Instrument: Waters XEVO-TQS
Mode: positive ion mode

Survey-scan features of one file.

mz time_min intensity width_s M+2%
125.860 19.95 4.3e6 32 -
151.853 19.95 4.2e6 25 -
353.960 19.95 4.1e6 22 -
247.372 20.01 4.6e6 191 -
178.742 20.01 4.6e6 93 -
202.366 20.01 4.5e6 57 -
98.009 20.01 4.2e6 19 -
138.921 20.11 6.0e6 80 -
124.643 20.11 4.7e6 223 -
179.190 20.11 4.6e6 58 -
346.278 20.11 4.4e6 32 -
121.634 20.16 4.5e6 124 -
227.910 20.16 4.5e6 25 -
360.298 20.16 4.4e6 19 -
247.308 20.22 5.5e6 35 -
125.924 20.22 5.4e6 38 -
359.914 20.22 5.2e6 32 -
125.348 20.27 7.0e6 194 -
124.771 20.27 6.7e6 235 -
312.350 20.32 6.5e6 210 -
184.376 20.32 4.0e6 28 -
211.713 20.43 5.5e6 32 -
243.211 20.48 4.6e6 80 -
246.988 20.53 7.0e6 242 -
124.451 20.53 5.2e6 245 -
223.941 20.53 4.8e6 32 -
199.421 20.64 5.6e6 47 -
228.166 20.64 5.6e6 16 -
81.235 20.64 5.1e6 54 -
224.069 20.69 5.8e6 22 -
204.159 20.74 5.0e6 25 -
338.148 20.80 7.2e6 19 -
157.487 20.80 5.6e6 22 -
228.038 20.80 5.4e6 121 -
345.766 20.85 5.9e6 54 -
338.020 20.85 5.7e6 16 -
350.888 20.85 5.4e6 19 -
202.878 20.85 5.1e6 22 -
226.373 20.90 5.8e6 245 -
345.958 20.90 5.4e6 35 -
212.161 21.01 5.6e6 41 -
155.310 21.01 5.1e6 32 -
154.606 21.06 5.6e6 60 -
120.034 21.06 5.4e6 32 -
311.646 21.06 5.1e6 159 -
199.613 21.11 6.1e6 32 -
210.304 21.11 6.0e6 117 -
311.710 21.11 5.8e6 223 -
122.339 21.17 6.6e6 210 -
139.177 21.22 6.7e6 111 -
204.030 21.32 6.6e6 35 -
202.814 21.32 6.0e6 73 -
206.207 21.32 5.6e6 35 -
147.179 21.38 7.1e6 137 -
154.670 21.43 6.4e6 140 -
199.805 21.48 6.6e6 60 -
200.189 21.48 6.4e6 63 -
203.966 21.48 5.8e6 25 -
203.198 21.48 5.7e6 25 -
227.782 21.54 6.8e6 47 -
212.225 21.54 6.4e6 44 -
155.246 21.59 7.4e6 162 -
147.115 21.59 6.8e6 117 -
227.270 21.64 6.6e6 51 -
228.166 21.75 7.3e6 16 -
206.079 21.75 7.3e6 60 -
199.485 21.90 6.4e6 22 -
347.879 21.96 6.9e6 41 -
228.166 22.12 7.2e6 32 -
203.902 22.12 6.4e6 32 -
202.878 22.17 7.4e6 60 -
352.808 22.22 6.9e6 22 -
105.180 22.38 7.1e6 22 -
147.115 22.43 7.1e6 66 -
168.691 22.43 7.0e6 51 -
225.285 22.43 6.6e6 13 -
146.795 22.49 7.0e6 149 -
199.869 22.75 7.4e6 136 -
169.203 22.80 7.3e6 35 -
155.246 22.80 7.0e6 44 -
202.814 23.33 7.4e6 38 -
226.630 23.59 7.4e6 25 -
325.793 23.65 7.2e6 16 -
200.253 23.75 7.4e6 28 -
351.912 23.80 7.0e6 32 -
154.798 23.86 7.2e6 73 -
203.006 23.91 6.5e6 38 -
226.694 24.07 7.3e6 60 -
227.206 24.12 7.1e6 19 -
163.313 24.17 6.5e6 32 -
225.733 24.23 6.6e6 19 -
206.079 24.23 6.2e6 22 -
350.183 24.38 7.2e6 32 -
